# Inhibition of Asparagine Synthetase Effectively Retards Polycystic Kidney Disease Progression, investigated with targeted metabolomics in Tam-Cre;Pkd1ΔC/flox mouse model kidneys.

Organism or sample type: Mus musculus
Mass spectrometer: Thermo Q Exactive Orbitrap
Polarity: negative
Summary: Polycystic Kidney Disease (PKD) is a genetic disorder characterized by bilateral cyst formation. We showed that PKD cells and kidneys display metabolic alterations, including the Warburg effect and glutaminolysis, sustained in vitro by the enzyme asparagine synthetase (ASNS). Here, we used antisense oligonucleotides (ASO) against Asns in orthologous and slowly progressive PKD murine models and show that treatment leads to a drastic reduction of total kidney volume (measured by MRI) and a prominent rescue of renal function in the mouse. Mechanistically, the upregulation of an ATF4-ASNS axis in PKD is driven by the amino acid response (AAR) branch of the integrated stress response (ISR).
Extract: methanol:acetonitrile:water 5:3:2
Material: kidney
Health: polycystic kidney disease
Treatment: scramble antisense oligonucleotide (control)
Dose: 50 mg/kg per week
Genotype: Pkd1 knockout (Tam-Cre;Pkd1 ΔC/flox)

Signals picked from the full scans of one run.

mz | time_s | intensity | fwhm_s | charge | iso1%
245.078 | 41 | 1.8e6 | 1 | - | -
246.038 | 41 | 1.8e6 | 1 | - | -
204.067 | 41 | 1.7e6 | 1 | - | -
202.072 | 41 | 1.6e6 | 1 | - | -
363.018 | 41 | 1.6e6 | 1 | - | -
194.989 | 41 | 1.5e6 | 1 | - | -
184.059 | 41 | 1.5e6 | 1 | - | -
215.002 | 41 | 1.4e6 | 1 | - | -
172.098 | 41 | 1.4e6 | 1 | - | -
151.026 | 41 | 1.4e6 | 1 | - | -
287.023 | 41 | 1.4e6 | 1 | - | -
295.130 | 41 | 1.3e6 | 1 | - | -
294.005 | 41 | 1.3e6 | 1 | - | -
280.078 | 41 | 1.2e6 | 1 | - | -
99.009 | 41 | 1.2e6 | 1 | - | -
308.078 | 41 | 1.1e6 | 1 | - | -
111.020 | 41 | 1.1e6 | 1 | - | -
266.062 | 41 | 1.0e6 | 1 | - | -
342.057 | 41 | 9.9e5 | 1 | - | -
262.070 | 41 | 9.8e5 | 1 | - | -
264.001 | 41 | 9.3e5 | 1 | - | -
206.997 | 41 | 8.8e5 | 1 | - | -
129.019 | 41 | 8.3e5 | 1 | - | -
219.124 | 41 | 8.3e5 | 1 | - | -
127.001 | 41 | 1.9e7 | 1 | - | -
164.072 | 41 | 5.3e6 | 1 | - | -
362.081 | 41 | 1.4e6 | 1 | - | -
246.075 | 41 | 1.4e6 | 2 | - | -
294.094 | 41 | 1.4e6 | 1 | - | -
376.097 | 41 | 1.4e6 | 1 | - | -
444.084 | 41 | 1.2e6 | 1 | - | -
326.111 | 41 | 9.2e5 | 1 | - | -
203.082 | 41 | 1.3e6 | 5 | - | -
387.026 | 42 | 1.0e7 | 6 | 1 | 13
291.007 | 42 | 8.0e6 | 6 | 1 | 8
223.020 | 42 | 7.9e6 | 2 | - | -
373.010 | 42 | 7.4e6 | 6 | 1 | 12
469.029 | 42 | 5.9e6 | 3 | 1 | 13
455.014 | 42 | 4.8e6 | 3 | 1 | 12
551.032 | 42 | 4.2e6 | 2 | 1 | 14
537.017 | 42 | 3.8e6 | 2 | 1 | 14
276.992 | 42 | 2.6e6 | 6 | 1 | 7
358.995 | 42 | 2.5e6 | 4 | - | -
633.035 | 42 | 2.1e6 | 2 | 1 | 19
619.020 | 42 | 2.1e6 | 2 | 1 | 16
440.998 | 42 | 1.9e6 | 3 | 1 | 17
523.001 | 42 | 1.7e6 | 2 | 1 | 14
701.023 | 42 | 1.5e6 | 2 | - | -
306.026 | 42 | 1.3e6 | 6 | - | -
715.038 | 42 | 1.1e6 | 2 | - | -
605.004 | 42 | 1.1e6 | 2 | 1 | 11
716.997 | 42 | 1.1e6 | 3 | 1 | 25
209.004 | 42 | 3.2e6 | 6 | 1 | 6
634.994 | 42 | 1.7e6 | 5 | 1 | 20
141.017 | 43 | 5.5e7 | 4 | 1 | 4
305.023 | 43 | 1.4e7 | 6 | - | -
112.986 | 43 | 3.7e6 | 2 | - | -
567.006 | 43 | 2.8e6 | 5 | 1 | 18
470.988 | 43 | 2.8e6 | 6 | - | -
552.991 | 43 | 2.6e6 | 5 | 1 | 16
649.009 | 43 | 1.9e6 | 4 | 1 | 19
731.013 | 43 | 1.2e6 | 3 | 1 | 18
538.975 | 43 | 1.1e6 | 5 | 1 | 12
142.975 | 43 | 1.1e6 | 2 | - | -
456.972 | 43 | 9.5e5 | 6 | - | -
403.000 | 43 | 4.8e6 | 5 | 1 | 11
320.997 | 43 | 3.8e6 | 6 | - | -
485.003 | 43 | 3.7e6 | 6 | 1 | 12
388.984 | 43 | 3.1e6 | 5 | 1 | 11
306.981 | 43 | 2.0e6 | 6 | 1 | 7
582.980 | 43 | 1.1e6 | 5 | 1 | 20
650.968 | 43 | 9.6e5 | 5 | 1 | 19
374.969 | 43 | 9.6e5 | 6 | 1 | 9
568.965 | 43 | 9.3e5 | 5 | 1 | 18
664.983 | 43 | 9.1e5 | 5 | 1 | 24
145.963 | 43 | 2.5e6 | 6 | - | -
500.977 | 43 | 1.1e6 | 5 | 1 | 16
486.962 | 43 | 1.1e6 | 5 | - | -
263.097 | 45 | 1.4e6 | 3 | 1 | 12
223.020 | 45 | 7.3e6 | 2 | - | -
156.991 | 45 | 4.3e6 | 6 | 1 | 5
142.975 | 45 | 1.2e6 | 4 | - | -
227.101 | 45 | 1.1e6 | 6 | - | -
141.017 | 46 | 5.3e7 | 2 | - | -
112.986 | 46 | 3.0e6 | 3 | - | -
99.006 | 46 | 1.4e6 | 5 | - | -
345.016 | 46 | 9.8e5 | 5 | 1 | 10
263.012 | 46 | 9.6e5 | 5 | - | -
418.974 | 46 | 1.1e6 | 5 | - | -
181.009 | 46 | 1.0e6 | 5 | - | -
142.975 | 47 | 1.4e6 | 2 | 1 | 3
130.087 | 51 | 1.6e6 | 2 | - | -
180.067 | 52 | 2.2e6 | 2 | 1 | 10
83.025 | 54 | 8.5e5 | 5 | - | -
116.929 | 55 | 1.2e6 | 8 | - | -
145.963 | 57 | 2.0e6 | 9 | - | -
116.929 | 57 | 1.2e6 | 2 | - | -
83.025 | 59 | 9.5e5 | 2 | - | -
83.025 | 61 | 1.1e6 | 2 | - | -
145.963 | 63 | 1.9e6 | 1 | 1 | 1
